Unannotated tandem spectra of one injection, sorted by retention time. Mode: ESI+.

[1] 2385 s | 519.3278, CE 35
'501.312','100'
'500.311','44'
'184.112','42'
'185.191','8'

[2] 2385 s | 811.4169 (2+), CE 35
'736.576','100'
'680.029','69'
'666.055','20'
'722.521','18'
'737.480','17'
'1164.409','17'
'1165.443','15'
'788.500','13'
'1221.449','11'
'680.938','10'

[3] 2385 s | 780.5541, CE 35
'697.494','100'
'518.435','76'
'520.413','75'
'500.435','40'
'502.203','28'
'451.445','27'
'662.415','16'
'693.701','16'
'680.661','11'
'644.595','10'

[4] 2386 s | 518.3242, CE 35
'500.305','100'
'184.159','35'

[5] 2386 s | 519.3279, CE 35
'501.339','100'
'500.329','63'
'184.072','49'
'185.154','10'

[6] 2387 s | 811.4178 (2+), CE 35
'736.573','100'
'680.067','69'
'737.433','21'
'722.614','19'
'1164.509','19'
'1165.484','17'
'788.152','15'
'666.546','14'
'680.999','13'
'665.829','12'

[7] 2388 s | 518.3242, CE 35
'500.295','100'
'184.163','34'

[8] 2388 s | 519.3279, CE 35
'501.292','100'
'500.286','56'
'184.142','48'
'185.175','8'

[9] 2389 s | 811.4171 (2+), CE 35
'736.557','100'
'680.015','63'
'1164.444','22'
'722.612','21'
'737.396','19'
'1165.456','16'
'666.508','16'
'665.769','14'
'788.031','13'
'680.852','11'

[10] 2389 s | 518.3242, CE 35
'500.327','100'
'184.156','32'

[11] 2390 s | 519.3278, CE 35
'501.264','100'
'500.250','66'
'184.135','52'
'185.178','9'

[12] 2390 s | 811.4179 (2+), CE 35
'736.958','100'
'680.421','76'
'736.328','73'
'679.743','51'
'666.081','31'
'788.100','27'
'1165.513','26'
'1164.466','25'
'723.068','17'
'1221.422','16'

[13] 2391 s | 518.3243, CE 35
'500.275','100'
'184.188','36'

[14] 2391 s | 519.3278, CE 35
'501.257','100'
'184.088','37'
'500.204','24'
'185.144','7'

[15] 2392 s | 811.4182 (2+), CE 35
'736.583','100'
'680.010','65'
'788.083','18'
'1164.477','18'
'737.407','16'
'666.478','15'
'1165.502','14'
'680.970','13'
'665.797','13'
'722.362','12'

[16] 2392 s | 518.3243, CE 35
'500.300','100'
'184.130','33'

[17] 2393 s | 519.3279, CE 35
'500.315','100'
'501.318','56'
'184.122','52'
'185.101','5'

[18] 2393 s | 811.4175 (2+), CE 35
'736.616','100'
'680.065','71'
'737.483','25'
'1164.455','18'
'1165.501','17'
'680.954','16'
'666.436','15'
'723.186','13'
'722.460','13'
'665.823','12'

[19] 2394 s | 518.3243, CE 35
'500.284','100'
'184.109','34'

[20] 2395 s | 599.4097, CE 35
'221.083','100'
'581.448','34'
'391.280','34'
'427.299','31'
'507.271','28'
'203.168','16'
'299.310','14'
'247.186','11'
'419.245','11'
'563.370','10'

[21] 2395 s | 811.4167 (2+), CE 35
'736.549','100'
'680.036','73'
'666.079','22'
'1164.477','21'
'737.412','20'
'722.612','18'
'1165.490','15'
'788.050','15'
'1221.376','10'
'680.893','10'

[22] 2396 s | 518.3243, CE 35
'500.315','100'
'184.211','38'

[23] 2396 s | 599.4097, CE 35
'221.141','100'
'581.360','36'
'507.319','35'
'391.276','32'
'427.424','26'
'203.259','14'
'299.224','13'
'419.270','12'
'247.245','12'
'563.346','11'

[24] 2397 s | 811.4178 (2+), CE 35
'736.943','100'
'680.032','86'
'736.260','66'
'666.032','31'
'722.648','29'
'1164.469','26'
'788.097','22'
'680.912','22'
'1165.448','20'
'1221.490','13'

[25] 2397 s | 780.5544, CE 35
'502.281','100'
'518.290','97'
'500.405','77'
'697.346','73'
'542.775','56'
'597.375','30'
'229.055','24'
'626.762','19'
'520.185','18'
'492.160','17'

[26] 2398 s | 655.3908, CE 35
'637.332','100'
'524.465','88'
'510.364','53'
'584.011','37'
'608.523','35'
'625.511','32'
'629.793','30'
'411.241','28'
'354.325','23'
'183.223','19'

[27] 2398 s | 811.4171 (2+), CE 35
'736.926','100'
'736.271','73'
'680.458','60'
'679.721','47'
'666.129','38'
'1164.496','26'
'1165.501','20'
'723.080','17'
'788.501','16'
'1221.495','15'

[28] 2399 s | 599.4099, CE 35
'221.151','100'
'581.346','75'
'391.355','55'
'507.301','46'
'427.299','32'
'419.311','29'
'203.212','22'
'247.181','19'
'207.180','18'
'299.262','17'

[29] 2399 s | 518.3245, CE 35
'500.337','100'
'184.196','43'

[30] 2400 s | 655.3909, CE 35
'611.246','100'
'607.243','98'
'194.844','81'
'623.089','66'
'460.178','50'
'619.232','41'
'332.097','37'
'568.458','27'
'485.021','23'
'599.115','23'

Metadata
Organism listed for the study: Spinacia oleracea
Instrument: LTQ-FT (Thermo Fisher Scientific)
This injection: tissue: leaf; organism: Spinacia oleracea; cultivar: Wasesaradaakari; treatment: no film
